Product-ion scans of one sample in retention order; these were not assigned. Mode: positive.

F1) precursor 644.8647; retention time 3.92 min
peak m/z int
1 89.0605 8.7
2 133.0865 40.6
3 177.1129 12.5
4 287.1468 11.1
5 305.1586 20.7
6 333.0644 100.0
7 334.0673 14.7
8 349.1818 10.2
9 393.2141 20.1
10 437.2337 9.4
11 481.2603 15.6
12 525.2900 20.4
13 643.2456 8.7
14 643.3336 12.2

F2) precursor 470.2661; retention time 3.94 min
peak m/z int
1 83.0851 4.0
2 126.0905 5.2
3 156.0760 5.8
4 166.0869 12.4
5 180.1009 6.1
6 285.1592 5.8
7 344.1723 9.6
8 345.1312 3.1
9 345.1811 100.0
10 346.1840 23.9
11 468.3065 3.7
12 470.2661 37.2

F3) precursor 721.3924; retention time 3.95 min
peak m/z int
1 89.0605 5.3
2 133.0866 7.2
3 177.1098 2.7
4 263.1407 6.6
5 303.1677 3.4
6 305.1585 2.4
7 321.1860 3.7
8 718.2460 2.3
9 718.3007 3.8
10 718.3815 12.0
11 718.8817 15.5
12 719.3862 5.6
13 719.8793 2.7
14 721.3892 100.0

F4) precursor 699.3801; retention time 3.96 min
peak m/z int
1 89.0595 3.4
2 133.0853 9.6
3 177.1120 3.5
4 195.1220 1.1
5 199.0970 1.3
6 283.1758 1.1
7 305.1560 2.1
8 437.2372 1.0
9 644.0164 1.3
10 688.3850 1.1
11 696.3688 10.0
12 696.8715 9.4
13 697.3751 3.6
14 699.3785 100.0

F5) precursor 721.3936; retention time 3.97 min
peak m/z int
1 89.0587 7.8
2 133.0868 16.0
3 229.1520 3.2
4 263.1407 2.6
5 365.1449 3.5
6 437.2290 2.7
7 525.2806 2.8
8 718.1913 3.2
9 718.3848 14.1
10 718.8896 9.5
11 719.2314 3.2
12 719.2869 3.3
13 719.3774 4.9
14 721.3915 100.0

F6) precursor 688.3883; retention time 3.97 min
peak m/z int
1 89.0588 39.9
2 131.0703 15.7
3 133.0867 100.0
4 177.1121 31.1
5 239.1461 15.6
6 243.1202 16.0
7 261.1276 25.5
8 305.1578 39.5
9 349.1893 21.8
10 393.2059 38.9
11 437.2321 16.3
12 481.2626 19.0
13 525.2870 16.1
14 688.3857 18.8

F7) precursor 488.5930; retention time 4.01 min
peak m/z int
1 133.0867 22.2
2 180.1038 17.2
3 345.1425 29.0
4 346.1494 8.8
5 363.1483 10.7
6 393.2123 12.0
7 437.2327 14.0
8 465.2470 9.1
9 474.3617 12.6
10 486.1789 9.2
11 486.2250 8.9
12 486.5821 63.6
13 486.9200 52.9
14 488.5902 100.0

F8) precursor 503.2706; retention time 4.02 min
peak m/z int
1 102.0531 6.0
2 133.0863 8.2
3 134.0903 6.0
4 180.1031 18.3
5 202.0638 21.1
6 303.1693 13.8
7 349.1815 11.0
8 393.2168 6.0
9 481.2669 11.1
10 483.2561 7.9
11 501.1974 10.0
12 501.2603 60.8
13 501.5911 49.8
14 503.2647 100.0

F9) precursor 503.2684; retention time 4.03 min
peak m/z int
1 89.0589 6.3
2 126.0921 6.5
3 133.0852 10.7
4 166.0869 6.0
5 180.1009 10.3
6 202.0641 17.0
7 333.1821 8.8
8 361.1422 5.3
9 393.2123 5.2
10 437.2327 4.5
11 501.2033 5.0
12 501.2609 49.8
13 501.5957 28.2
14 503.2647 100.0

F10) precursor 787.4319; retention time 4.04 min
peak m/z int
1 133.0856 8.8
2 177.1099 3.7
3 259.1748 3.8
4 291.1691 7.0
5 305.1529 3.4
6 393.2079 4.3
7 419.2215 4.3
8 644.0080 3.6
9 784.2076 3.2
10 784.4192 9.2
11 784.9175 7.8
12 785.4272 9.3
13 785.9155 7.2
14 787.4283 100.0

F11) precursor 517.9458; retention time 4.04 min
peak m/z int
1 89.0618 13.2
2 126.0943 8.5
3 133.0838 16.4
4 151.0724 7.3
5 180.1045 12.7
6 217.1100 7.8
7 303.1692 7.7
8 437.2344 13.0
9 500.2714 9.0
10 515.3148 10.9
11 515.9363 32.0
12 516.2230 9.8
13 516.2746 12.9
14 517.9403 100.0

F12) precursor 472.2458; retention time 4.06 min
peak m/z int
1 124.0771 7.2
2 168.0655 6.3
3 180.1022 100.0
4 181.1048 11.5
5 303.1705 14.1
6 304.1758 5.4
7 347.1611 15.0
8 348.1641 3.5
9 469.3086 3.9

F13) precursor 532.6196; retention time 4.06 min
peak m/z int
1 87.0454 6.7
2 89.0610 13.3
3 111.0445 5.9
4 133.0871 9.9
5 177.1096 9.4
6 393.2080 10.7
7 395.1466 5.5
8 437.2324 9.3
9 481.2552 9.5
10 521.5867 5.3
11 525.3016 6.2
12 530.6105 13.7
13 530.9449 32.2
14 532.6130 100.0

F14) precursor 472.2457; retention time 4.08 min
peak m/z int
1 124.0755 4.9
2 168.0661 5.2
3 180.1025 100.0
4 181.1050 9.5
5 303.1696 13.2
6 304.1715 4.2
7 347.1570 12.9
8 348.1600 4.3

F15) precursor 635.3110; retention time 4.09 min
peak m/z int
1 229.1586 3.1
2 343.1316 14.5
3 344.1346 5.1
4 510.2231 100.0
5 511.2242 22.7
6 512.2303 6.1
7 635.3068 25.5

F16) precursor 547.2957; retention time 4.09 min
peak m/z int
1 87.0448 7.9
2 89.0593 15.0
3 133.0874 11.3
4 180.1022 14.7
5 287.1521 7.5
6 303.1749 11.8
7 393.2088 10.2
8 437.2343 6.8
9 481.2556 9.3
10 528.2093 9.8
11 545.1973 8.9
12 545.2896 33.8
13 545.6246 9.0
14 547.2943 100.0

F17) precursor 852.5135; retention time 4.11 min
peak m/z int
1 242.1098 1.0
2 438.2546 1.0
3 474.1506 1.4
4 546.2487 1.3
5 552.1941 4.0
6 553.1772 2.2
7 593.3196 1.3
8 644.0059 1.0
9 688.7397 1.1
10 706.2178 1.0
11 787.4317 1.0
12 806.3953 1.0
13 850.4635 4.2
14 852.5104 100.0

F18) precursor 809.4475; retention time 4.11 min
peak m/z int
1 89.0613 4.0
2 131.0695 2.7
3 133.0864 18.4
4 177.1126 8.8
5 309.1920 3.5
6 525.2956 2.7
7 593.3323 2.8
8 798.4518 3.2
9 798.9464 4.7
10 806.4354 12.5
11 806.9422 20.1
12 807.2881 3.5
13 807.4371 4.2
14 809.4423 100.0

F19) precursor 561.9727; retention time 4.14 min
peak m/z int
1 89.0603 5.0
2 133.0871 6.5
3 137.0588 4.4
4 177.1145 4.3
5 180.1013 8.0
6 185.1311 4.3
7 263.1391 15.3
8 481.2619 8.3
9 525.2872 6.5
10 545.3047 3.8
11 559.9643 22.1
12 560.2982 28.5
13 560.3951 15.5
14 561.9681 100.0

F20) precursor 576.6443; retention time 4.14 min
peak m/z int
1 89.0611 11.2
2 126.0929 10.9
3 133.0858 25.3
4 305.1499 9.7
5 326.6613 12.7
6 393.2084 18.2
7 481.2636 19.2
8 525.2855 11.0
9 573.2541 8.8
10 574.2194 14.9
11 574.2645 8.8
12 574.6373 42.2
13 574.9763 29.6
14 576.6420 100.0

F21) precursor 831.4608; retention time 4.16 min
peak m/z int
1 133.0849 16.4
2 177.1129 8.0
3 303.1696 15.3
4 305.1856 5.2
5 415.2509 5.8
6 530.1981 9.2
7 595.3535 16.9
8 596.3427 5.3
9 633.2968 5.3
10 634.2943 8.7
11 828.4465 19.0
12 828.9563 9.9
13 829.4507 7.7
14 831.4575 100.0

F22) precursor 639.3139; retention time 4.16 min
peak m/z int
1 180.1018 17.3
2 212.0672 8.7
3 224.0699 8.4
4 345.1528 20.2
5 389.1474 62.2
6 390.1463 19.8
7 401.1380 7.6
8 470.2439 29.7
9 471.2714 8.2
10 508.2144 7.4
11 514.2289 100.0
12 515.2323 21.4
13 595.3225 18.9
14 639.3136 38.2

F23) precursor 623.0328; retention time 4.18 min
peak m/z int
1 393.9715 6.6
2 413.9782 8.6
3 415.9778 7.9
4 455.9850 8.4
5 466.2363 17.9
6 467.2446 7.5
7 468.2496 18.3
8 475.9978 12.1
9 477.9908 24.1
10 540.0073 72.5
11 541.0114 8.1
12 558.0173 20.3
13 593.3344 10.9
14 623.0308 100.0

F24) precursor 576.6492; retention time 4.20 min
peak m/z int
1 89.0599 34.6
2 133.0853 55.8
3 177.1107 22.5
4 180.1027 13.9
5 305.1566 12.5
6 331.1808 19.7
7 349.1828 13.4
8 393.2102 12.6
9 437.2297 25.6
10 481.2586 15.6
11 525.2917 20.2
12 574.6365 36.1
13 574.9669 35.0
14 576.6423 100.0

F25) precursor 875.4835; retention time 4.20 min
peak m/z int
1 89.0598 10.9
2 133.0855 7.7
3 177.1127 7.6
4 305.1831 5.3
5 371.2281 6.4
6 529.2697 7.7
7 530.1858 5.6
8 622.0324 7.6
9 798.4019 12.5
10 799.4022 5.6
11 872.4934 10.6
12 872.9887 12.2
13 873.5032 6.2
14 875.4839 100.0

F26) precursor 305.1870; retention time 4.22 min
peak m/z int
1 120.0799 15.6
2 121.0879 20.6
3 134.0970 5.9
4 138.0933 5.7
5 162.0921 7.0
6 180.1018 100.0
7 181.1049 6.5

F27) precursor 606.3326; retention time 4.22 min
peak m/z int
1 89.0587 12.2
2 133.0877 15.5
3 180.1033 18.9
4 301.1569 13.5
5 303.1713 38.8
6 304.1776 12.1
7 315.1330 17.2
8 393.2160 10.2
9 525.2846 9.6
10 569.3110 9.6
11 603.9865 26.4
12 604.3238 31.9
13 604.6577 22.2
14 606.3283 100.0

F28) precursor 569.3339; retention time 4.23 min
peak m/z int
1 89.0600 22.6
2 133.0850 14.9
3 180.0990 17.5
4 303.1703 12.6
5 412.3180 14.9
6 463.2501 17.9
7 465.2211 13.2
8 492.2834 28.6
9 510.2884 100.0
10 511.2897 35.9
11 567.1741 11.9
12 567.2767 14.3
13 567.3132 14.9
14 567.3721 19.7

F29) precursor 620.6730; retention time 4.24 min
peak m/z int
1 133.0875 3.2
2 180.1023 4.9
3 301.1512 3.7
4 466.2352 9.5
5 467.2293 3.6
6 468.2500 49.7
7 540.0042 10.2
8 589.3010 3.7
9 591.3159 18.5
10 593.3336 100.0
11 594.3409 4.1
12 618.6663 6.6
13 619.0012 6.3
14 620.6692 14.8

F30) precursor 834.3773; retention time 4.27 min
peak m/z int
1 180.1019 100.0
2 181.1055 12.8
3 303.1718 7.1
4 305.1855 27.7
5 306.1880 3.7
6 373.2716 3.2
7 431.2802 4.4
8 530.1948 28.5
9 531.2017 6.1
10 532.2024 3.2
11 834.3682 4.1

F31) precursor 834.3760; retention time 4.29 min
peak m/z int
1 180.1020 100.0
2 181.1053 11.9
3 305.1860 29.7
4 306.1902 4.7
5 431.2763 13.2
6 530.1952 27.6
7 531.2004 7.7
8 532.1914 3.8

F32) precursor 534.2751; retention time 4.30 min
peak m/z int
1 337.2547 15.1
2 411.2198 37.5
3 429.2324 100.0
4 430.2336 29.4
5 447.2422 88.7
6 448.2453 30.8
7 465.2513 75.2
8 466.2562 21.0
9 483.2641 57.8
10 483.3602 34.7
11 484.2630 14.9
12 501.3661 28.1
13 511.2548 15.6
14 519.3810 18.2

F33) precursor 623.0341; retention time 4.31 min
peak m/z int
1 289.9450 4.3
2 331.9542 6.2
3 351.9624 4.4
4 393.9740 9.0
5 413.9759 6.3
6 415.9709 7.9
7 455.9860 11.1
8 468.2485 4.6
9 475.9908 12.9
10 477.9895 24.9
11 540.0052 72.5
12 541.0057 6.8
13 558.0192 26.8
14 623.0323 100.0

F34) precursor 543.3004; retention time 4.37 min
peak m/z int
1 126.0900 10.6
2 180.1007 10.5
3 271.1436 21.9
4 272.1509 33.7
5 297.1606 36.4
6 298.1678 100.0
7 299.1747 10.3
8 418.2146 9.9
9 419.2224 24.6
10 420.2245 26.3
11 421.2328 15.5
12 422.2426 45.4
13 423.2504 10.4
14 427.1960 8.4

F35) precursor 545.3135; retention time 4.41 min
peak m/z int
1 180.1038 9.7
2 271.1460 16.6
3 272.1523 27.9
4 273.1557 13.0
5 297.1600 37.9
6 298.1676 100.0
7 299.1700 31.3
8 404.1994 8.5
9 420.2284 56.1
10 421.2298 18.1
11 422.2435 22.2
12 423.2489 20.5
13 526.3704 8.4
14 545.3065 50.9

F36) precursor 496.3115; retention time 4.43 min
peak m/z int
1 161.1357 7.4
2 168.1037 12.9
3 180.1006 7.7
4 273.2231 10.0
5 333.1413 7.7
6 353.1809 13.7
7 380.3306 37.9
8 381.3324 20.1
9 398.3414 100.0
10 399.3434 27.3
11 416.3534 55.0
12 417.3613 23.0
13 451.2577 8.6
14 496.3102 75.1

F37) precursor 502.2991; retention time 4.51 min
peak m/z int
1 83.0843 3.8
2 130.9986 3.5
3 168.0999 5.4
4 180.1051 8.7
5 230.1374 5.0
6 345.1426 8.3
7 353.1382 4.0
8 377.1996 4.5
9 380.3352 9.7
10 382.3478 100.0
11 383.3493 30.4
12 384.3482 3.4
13 500.2774 5.6
14 502.2983 33.6

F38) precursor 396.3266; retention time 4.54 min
peak m/z int
1 79.0543 4.3
2 107.0652 4.6
3 125.0258 3.2
4 134.0963 3.6
5 180.1007 9.8
6 274.0963 3.3
7 282.1227 3.8
8 283.1070 3.9
9 353.0947 4.3
10 396.3257 100.0

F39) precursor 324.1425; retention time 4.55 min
peak m/z int
1 124.0774 15.4
2 180.1019 100.0
3 181.1056 12.4
4 192.0364 6.5
5 210.0399 7.7
6 220.0275 21.9
7 222.0493 7.7
8 238.0387 31.3
9 239.0369 5.8
10 240.0541 11.0
11 256.0509 14.2
12 257.0577 5.0
13 258.0649 11.6
14 274.0597 6.3

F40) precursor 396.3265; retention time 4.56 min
peak m/z int
1 107.0516 12.7
2 131.0859 7.2
3 150.0912 11.4
4 168.1030 10.7
5 180.0998 14.7
6 192.1096 5.6
7 200.1512 8.4
8 227.0729 5.6
9 235.1181 6.6
10 237.0134 5.9
11 249.1202 5.8
12 329.1099 5.7
13 393.2050 6.3
14 396.3255 100.0

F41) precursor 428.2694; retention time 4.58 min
peak m/z int
1 135.1177 4.3
2 145.1019 4.3
3 147.1162 4.1
4 159.1180 4.8
5 213.1633 7.4
6 337.2535 11.1
7 355.2641 100.0
8 356.2670 37.4
9 357.2674 4.1
10 373.2742 11.1
11 374.2749 3.4
12 411.2227 13.6
13 412.2263 4.2
14 428.2743 3.7

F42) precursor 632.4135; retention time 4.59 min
peak m/z int
1 337.2527 3.7
2 355.2639 100.0
3 356.2658 28.1
4 373.2737 52.7
5 374.2779 9.1
6 391.2829 4.8
7 401.2511 4.4
8 419.2656 5.4
9 428.2668 5.8
10 447.2410 3.9
11 465.2514 4.4
12 614.3994 3.2
13 623.9070 3.5
14 632.4113 6.9

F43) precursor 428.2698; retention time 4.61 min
peak m/z int
1 161.1307 4.6
2 227.1784 4.3
3 261.1860 3.7
4 337.2505 12.9
5 338.2561 4.9
6 355.2632 100.0
7 356.2664 31.6
8 357.2733 3.8
9 373.2721 9.3
10 375.2761 3.7
11 393.2004 3.9
12 411.2240 4.9
13 412.2219 5.6
14 428.2674 8.2

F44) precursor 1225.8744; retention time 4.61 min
peak m/z int
1 355.2642 26.8
2 356.2691 3.9
3 373.2749 100.0
4 374.2783 18.5
5 375.2779 3.9
6 391.2822 30.6
7 392.2875 9.3
8 799.5773 20.1
9 800.5607 4.0
10 801.5771 4.4
11 817.5019 3.4
12 817.5813 67.9
13 818.5853 32.0
14 819.5894 6.4

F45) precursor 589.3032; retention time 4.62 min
peak m/z int
1 180.1029 9.7
2 297.1214 12.5
3 299.1387 20.7
4 343.1661 6.0
5 348.2073 6.7
6 421.2344 7.5
7 446.2082 6.4
8 462.2050 8.4
9 463.2095 8.0
10 464.2173 100.0
11 465.2222 52.0
12 466.2338 87.4
13 467.2361 29.5
14 589.3024 22.1

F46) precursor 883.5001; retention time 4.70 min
peak m/z int
1 355.2659 8.3
2 356.2612 9.8
3 373.2769 16.1
4 467.2328 8.3
5 477.3175 9.5
6 590.3049 12.4
7 591.3154 32.3
8 593.3286 23.2
9 594.3325 15.9
10 758.4135 15.2
11 879.4621 13.6
12 880.4648 9.3
13 881.4814 60.4
14 883.4945 100.0

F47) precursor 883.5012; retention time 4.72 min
peak m/z int
1 303.1630 6.7
2 466.2343 8.2
3 579.3090 8.8
4 589.3063 11.2
5 591.3144 19.4
6 593.3314 22.1
7 633.3232 8.9
8 756.4016 8.0
9 758.4156 9.9
10 759.4208 9.0
11 760.4283 9.3
12 879.4756 6.2
13 881.4780 80.9
14 883.4988 100.0

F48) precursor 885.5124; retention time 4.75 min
peak m/z int
1 180.1006 10.5
2 417.2684 8.4
3 468.2488 12.6
4 469.2583 6.8
5 591.3193 16.6
6 593.3246 16.7
7 594.3436 7.6
8 595.3532 11.8
9 759.4236 8.0
10 760.4329 13.4
11 761.4304 7.8
12 881.4663 12.9
13 883.5012 39.8
14 885.5151 100.0

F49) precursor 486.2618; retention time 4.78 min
peak m/z int
1 138.0944 12.1
2 180.1028 22.8
3 182.0811 25.3
4 287.1403 20.2
5 301.1558 13.8
6 345.1424 18.1
7 346.1505 47.3
8 347.1571 20.5
9 359.1575 12.3
10 361.1751 100.0
11 362.1777 23.0
12 426.2427 14.1
13 470.2896 12.1
14 486.2588 93.4

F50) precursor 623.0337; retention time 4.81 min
peak m/z int
1 291.9368 4.6
2 331.9518 6.9
3 351.9602 6.6
4 393.9686 11.6
5 395.9708 4.5
6 413.9770 10.9
7 415.9739 10.2
8 455.9865 13.3
9 475.9974 12.9
10 477.9910 22.3
11 540.0066 69.3
12 541.0068 9.9
13 558.0182 20.3
14 623.0327 100.0

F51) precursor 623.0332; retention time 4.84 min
peak m/z int
1 331.9528 4.6
2 393.9695 15.7
3 413.9785 7.8
4 415.9731 7.2
5 455.9879 12.0
6 457.9855 4.6
7 475.9953 12.1
8 477.9891 29.2
9 540.0065 70.8
10 541.0103 9.3
11 558.0143 19.6
12 623.0321 100.0

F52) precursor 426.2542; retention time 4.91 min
peak m/z int
1 121.1008 7.2
2 245.1551 12.1
3 253.1626 8.3
4 271.1683 12.3
5 335.2390 40.7
6 336.2350 9.7
7 353.2473 100.0
8 354.2502 29.8
9 371.2567 43.2
10 372.2660 12.6
11 389.2706 12.6
12 399.2401 9.3
13 408.2393 7.2
14 417.2512 8.3

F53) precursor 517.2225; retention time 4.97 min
peak m/z int
1 107.0896 4.5
2 109.1009 4.9
3 116.0689 3.6
4 142.9384 100.0
5 145.1052 6.4
6 149.1318 4.4
7 160.9505 7.2
8 345.1475 9.3
9 359.1593 4.8
10 419.2567 6.5
11 437.2608 4.1
12 447.2922 11.7
13 515.3002 5.8
14 517.2220 12.1

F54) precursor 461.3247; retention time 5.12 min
peak m/z int
1 84.0819 3.8
2 106.0723 3.5
3 126.0931 3.3
4 130.0658 14.5
5 133.1039 4.0
6 142.1194 3.4
7 161.1339 4.3
8 166.0884 5.4
9 171.1161 4.4
10 217.1220 3.4
11 279.2080 3.5
12 349.1472 4.1
13 421.2136 3.1
14 461.3232 100.0

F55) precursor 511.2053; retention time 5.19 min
peak m/z int
1 109.1032 8.5
2 145.1034 7.6
3 165.0912 7.1
4 249.1168 8.4
5 323.1581 7.3
6 353.1969 7.1
7 395.2278 77.7
8 396.2235 11.3
9 413.2366 100.0
10 414.2395 26.8
11 415.2419 8.3
12 431.2524 42.5
13 493.1900 12.9
14 511.2028 34.4

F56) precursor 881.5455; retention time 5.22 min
peak m/z int
1 355.2636 100.0
2 356.2676 26.5
3 357.2778 43.5
4 358.2832 15.2
5 373.2754 99.4
6 374.2785 33.4
7 375.2902 5.6
8 391.2873 4.7
9 431.2815 13.6
10 475.3343 9.0
11 476.3548 4.9
12 632.4142 10.6
13 632.9139 9.5
14 855.5263 7.6

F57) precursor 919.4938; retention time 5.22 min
peak m/z int
1 355.2633 15.7
2 356.2635 6.4
3 373.2734 23.9
4 415.3201 14.0
5 431.2754 13.9
6 511.2125 10.7
7 517.2113 9.8
8 545.2099 100.0
9 546.2053 30.4
10 547.2100 14.3
11 563.2166 8.1
12 683.3658 9.0
13 877.5143 12.2
14 919.4880 49.0

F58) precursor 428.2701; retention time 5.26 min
peak m/z int
1 107.0847 3.1
2 161.1324 3.4
3 175.1162 4.1
4 213.1651 3.8
5 246.1551 3.2
6 247.1704 3.4
7 251.1804 3.3
8 273.1848 4.4
9 324.1958 3.7
10 337.2523 7.8
11 355.2630 100.0
12 356.2656 36.5
13 357.2639 4.8
14 373.2735 10.9

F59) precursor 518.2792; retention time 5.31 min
peak m/z int
1 130.0472 4.3
2 142.9383 4.1
3 189.1610 4.7
4 395.2252 34.3
5 396.2333 7.9
6 413.2362 62.6
7 414.2401 15.5
8 415.2450 4.5
9 431.2462 93.6
10 432.2541 29.9
11 449.2585 100.0
12 450.2592 23.8
13 451.2648 6.8
14 467.2658 14.4

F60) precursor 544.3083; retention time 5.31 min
peak m/z int
1 58.9614 5.9
2 142.9395 5.0
3 162.1121 100.0
4 175.1087 5.5
5 180.1012 26.4
6 255.1478 4.7
7 341.2067 5.1
8 366.1098 4.6
9 379.2461 7.0
10 380.2510 6.3
11 397.2661 5.5
12 443.2598 4.6
13 485.2291 10.5
14 542.2901 7.0

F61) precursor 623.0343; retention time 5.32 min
peak m/z int
1 331.9515 6.8
2 351.9576 3.9
3 393.9693 15.3
4 413.9771 10.5
5 415.9731 7.9
6 455.9870 10.7
7 475.9924 15.8
8 477.9895 32.4
9 478.9842 4.3
10 540.0059 82.4
11 541.0082 7.9
12 558.0181 25.9
13 623.0323 100.0

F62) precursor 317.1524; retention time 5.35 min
peak m/z int
1 95.0877 7.1
2 138.0903 5.0
3 168.1001 5.1
4 180.1026 100.0
5 181.1029 11.3
6 196.0679 4.8
7 204.0305 7.0
8 206.0468 10.7
9 207.0536 8.2
10 222.0415 14.3
11 224.0592 27.5
12 240.0539 15.0
13 242.0670 18.5
14 257.1555 4.5

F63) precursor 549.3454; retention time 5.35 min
peak m/z int
1 132.0793 4.7
2 134.0951 16.6
3 135.0987 4.6
4 180.1030 100.0
5 181.1079 8.2
6 255.1499 6.2
7 257.1646 32.2
8 258.1667 8.4
9 300.1806 4.6
10 414.2413 4.3
11 431.2499 8.5
12 449.2519 7.3
13 467.2675 13.4
14 547.3472 6.3

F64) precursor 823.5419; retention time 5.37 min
peak m/z int
1 357.2773 22.1
2 358.2826 4.3
3 413.2349 15.1
4 431.2454 41.6
5 432.2554 9.8
6 449.2588 45.7
7 450.2648 9.4
8 467.2696 73.1
9 468.2718 15.8
10 469.2716 4.8
11 787.5203 5.2
12 805.5234 17.4
13 806.5255 8.0
14 823.5378 100.0

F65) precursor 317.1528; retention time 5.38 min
peak m/z int
1 109.1024 7.0
2 124.0738 6.5
3 138.0893 5.7
4 168.1040 7.4
5 171.1214 7.3
6 180.1017 100.0
7 204.0345 8.4
8 206.0491 18.7
9 222.0514 10.6
10 224.0600 19.3
11 240.0513 11.6
12 242.0708 12.9
13 257.1063 5.6
14 258.0666 8.7

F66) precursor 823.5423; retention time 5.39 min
peak m/z int
1 180.1027 5.2
2 357.2812 15.5
3 413.2368 12.7
4 429.2598 8.2
5 431.2473 57.3
6 432.2458 5.5
7 449.2570 83.7
8 450.2568 16.0
9 467.2675 100.0
10 468.2745 21.5
11 469.2713 7.5
12 486.2904 5.2
13 805.5317 13.8
14 823.5402 70.4

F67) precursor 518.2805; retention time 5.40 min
peak m/z int
1 180.1013 35.3
2 181.1053 11.3
3 349.1444 6.4
4 395.2254 36.0
5 396.2301 6.0
6 413.2357 48.5
7 414.2378 17.0
8 431.2464 96.5
9 432.2520 21.0
10 449.2576 100.0
11 450.2545 18.4
12 467.2682 99.5
13 468.2696 31.0
14 469.2714 7.1

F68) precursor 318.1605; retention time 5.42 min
peak m/z int
1 126.0906 5.6
2 138.0914 5.0
3 180.1019 100.0
4 181.1057 8.2
5 206.0487 27.8
6 207.0526 3.9
7 224.0595 23.5
8 225.0621 3.3
9 242.0702 18.6
10 243.0748 4.6

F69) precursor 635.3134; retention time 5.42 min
peak m/z int
1 180.1011 20.3
2 331.1322 52.1
3 332.1437 10.4
4 349.1436 82.5
5 350.1483 13.7
6 361.1454 9.5
7 367.1551 100.0
8 368.1590 35.5
9 385.1429 25.8
10 456.2177 51.6
11 457.2147 17.4
12 510.2254 70.5
13 511.2273 25.2
14 635.3115 47.8

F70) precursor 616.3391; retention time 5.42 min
peak m/z int
1 180.1019 27.9
2 181.1055 4.3
3 202.0840 19.9
4 305.1858 11.0
5 313.1535 5.6
6 315.1679 100.0
7 316.1704 14.9
8 325.1544 5.3
9 327.1672 42.7
10 328.1699 6.0
11 493.1948 7.7
12 510.2277 4.6
13 511.2034 9.5
14 512.2065 3.0

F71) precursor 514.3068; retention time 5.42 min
peak m/z int
1 180.1016 100.0
2 305.1858 13.9
3 318.1604 45.5
4 318.6647 18.6
5 331.1323 22.9
6 349.1430 43.2
7 367.1584 48.3
8 368.1617 10.7
9 397.3086 11.2
10 431.2450 12.0
11 449.2578 27.0
12 467.2686 38.6
13 495.2665 12.0
14 510.2281 12.0

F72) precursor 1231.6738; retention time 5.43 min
peak m/z int
1 357.2758 15.6
2 358.2761 8.6
3 484.2802 5.0
4 597.3613 4.7
5 598.3645 6.9
6 619.3445 20.0
7 635.3091 24.5
8 636.3213 10.7
9 639.2986 5.0
10 641.3320 22.4
11 913.3895 4.5
12 1229.6644 16.5
13 1231.6650 100.0

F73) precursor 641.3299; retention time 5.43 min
peak m/z int
1 180.0997 26.3
2 224.0658 95.5
3 225.0696 16.4
4 315.1681 25.2
5 337.1492 100.0
6 338.1536 30.7
7 349.1480 16.3
8 355.1649 19.1
9 356.1721 15.2
10 514.2540 20.8
11 621.3247 43.6
12 622.3255 28.2
13 639.3050 22.7
14 641.3273 88.4

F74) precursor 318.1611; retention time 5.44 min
peak m/z int
1 120.0825 3.7
2 137.0593 8.7
3 138.0927 5.5
4 180.1022 100.0
5 181.1051 7.2
6 206.0487 29.8
7 207.0517 3.1
8 224.0594 31.4
9 225.0597 3.7
10 242.0710 23.4
11 243.0732 3.9

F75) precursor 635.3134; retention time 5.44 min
peak m/z int
1 180.1050 13.3
2 330.1236 8.0
3 331.1335 34.3
4 349.1440 78.7
5 350.1477 13.7
6 367.1524 100.0
7 368.1573 17.1
8 385.1443 15.5
9 386.1450 7.9
10 456.2183 34.2
11 457.2257 9.5
12 510.2275 46.1
13 511.2326 18.6
14 635.3107 28.6

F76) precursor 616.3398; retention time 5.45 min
peak m/z int
1 180.1020 16.3
2 202.0847 23.1
3 315.1688 100.0
4 316.1706 16.8
5 327.1679 51.7
6 328.1720 8.2
7 395.2269 6.4
8 413.2344 9.1
9 431.2397 5.0
10 493.1925 45.6
11 494.1983 17.0
12 511.2038 50.1
13 512.2067 11.8
14 529.2170 5.8

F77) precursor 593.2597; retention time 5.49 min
peak m/z int
1 83.0884 3.8
2 180.1021 100.0
3 188.0706 4.8
4 205.0974 4.5
5 337.2508 9.5
6 338.2627 4.3
7 413.2399 8.0
8 466.2362 7.1
9 470.2629 12.0
10 493.1877 6.8
11 541.3563 4.0
12 555.2657 28.6
13 556.2714 8.0
14 573.2792 20.4

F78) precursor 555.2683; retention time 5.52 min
peak m/z int
1 139.1110 6.1
2 142.9371 5.1
3 164.9206 11.4
4 223.1004 7.5
5 227.1759 5.1
6 357.2802 4.9
7 427.0493 4.9
8 449.2515 6.2
9 455.2830 5.3
10 495.2093 6.8
11 555.2700 100.0

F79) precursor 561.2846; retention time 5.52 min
peak m/z int
1 142.9377 22.0
2 164.9221 4.4
3 245.0479 7.9
4 413.2419 6.3
5 441.3241 6.0
6 465.2504 4.3
7 499.6778 4.2
8 559.2636 5.1
9 559.3187 4.8
10 561.2828 100.0

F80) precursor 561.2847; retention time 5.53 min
peak m/z int
1 83.0863 8.2
2 136.9169 5.5
3 142.9388 36.1
4 162.1103 6.0
5 164.9191 19.6
6 175.1121 6.5
7 211.0327 5.5
8 273.0851 6.7
9 351.0138 5.7
10 467.2767 6.9
11 487.2855 9.8
12 526.2850 8.4
13 559.2964 6.7
14 561.2807 100.0

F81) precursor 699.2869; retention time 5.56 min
peak m/z int
1 308.1210 4.4
2 349.0904 3.9
3 562.2676 8.2
4 563.2678 8.9
5 564.2612 10.4
6 644.0163 6.0
7 699.2820 100.0

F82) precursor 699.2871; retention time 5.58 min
peak m/z int
1 91.0561 1.0
2 137.0246 1.3
3 308.1233 6.6
4 309.1280 1.1
5 357.2790 1.3
6 415.2983 1.3
7 457.3395 1.0
8 562.2610 7.9
9 563.2638 9.4
10 564.2617 4.5
11 579.2435 1.0
12 635.2258 1.1
13 664.3666 1.3
14 699.2845 100.0

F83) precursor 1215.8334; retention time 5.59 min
peak m/z int
1 357.2775 3.2
2 437.2619 4.4
3 821.5181 5.2
4 822.5325 4.2
5 823.5435 100.0
6 824.5426 55.0
7 825.5523 16.9
8 826.5521 5.5
9 827.5278 8.0
10 829.5528 7.4
11 841.5459 35.4
12 842.5589 20.6
13 843.5438 4.0
14 1215.8339 73.1

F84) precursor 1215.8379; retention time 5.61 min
peak m/z int
1 821.5188 5.2
2 822.5276 3.6
3 823.5399 100.0
4 824.5435 56.5
5 825.5478 13.5
6 826.5345 3.2
7 829.5522 3.3
8 841.5497 9.4
9 842.5521 7.0
10 1215.8344 22.3

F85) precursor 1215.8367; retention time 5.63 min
peak m/z int
1 823.5397 100.0
2 824.5444 51.8
3 825.5455 15.1
4 1215.8337 15.4

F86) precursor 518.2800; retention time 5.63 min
peak m/z int
1 395.2259 17.7
2 396.2313 5.9
3 413.2372 64.7
4 414.2403 17.5
5 431.2474 100.0
6 432.2504 25.9
7 433.2544 3.7
8 449.2576 85.4
9 450.2625 28.9
10 467.2675 53.7
11 468.2719 14.9
12 477.2518 6.3
13 485.2828 4.8
14 495.2637 11.1

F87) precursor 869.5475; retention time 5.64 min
peak m/z int
1 437.2662 3.6
2 473.2403 3.8
3 823.5397 100.0
4 824.5424 48.3
5 825.5468 12.6
6 826.5502 3.6

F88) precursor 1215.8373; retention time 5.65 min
peak m/z int
1 821.5213 13.0
2 822.5305 8.7
3 823.5391 100.0
4 824.5433 50.6
5 825.5435 15.3
6 826.5482 3.3
7 827.5377 4.2
8 1215.8339 10.8

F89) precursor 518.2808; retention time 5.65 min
peak m/z int
1 395.2280 26.6
2 396.2294 6.8
3 413.2384 73.3
4 414.2398 20.5
5 431.2469 98.6
6 432.2497 32.2
7 433.2465 5.7
8 447.2419 8.0
9 449.2578 100.0
10 450.2609 30.9
11 467.2683 59.9
12 468.2692 14.6
13 477.2518 6.3
14 495.2641 12.0

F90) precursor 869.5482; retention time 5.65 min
peak m/z int
1 437.2643 4.4
2 473.2420 5.4
3 475.2377 4.8
4 821.5240 10.8
5 822.5297 6.6
6 823.5396 100.0
7 824.5449 54.3
8 825.5499 16.7
9 826.5497 3.2

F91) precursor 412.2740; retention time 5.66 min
peak m/z int
1 119.0872 6.1
2 135.1161 7.9
3 149.1349 7.7
4 161.1307 5.7
5 163.1470 7.3
6 187.1468 6.9
7 215.1818 5.9
8 309.2563 6.4
9 321.2627 6.6
10 339.2697 8.1
11 357.2784 100.0
12 358.2809 23.1
13 392.2427 6.6
14 395.2267 10.4

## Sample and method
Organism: Homo sapiens
Instrument: maXis
Preparation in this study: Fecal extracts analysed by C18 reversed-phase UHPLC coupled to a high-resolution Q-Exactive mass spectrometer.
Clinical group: ulcerative colitis
Material: feces
Study: IBD Severity Part 2 Human Samples
Repository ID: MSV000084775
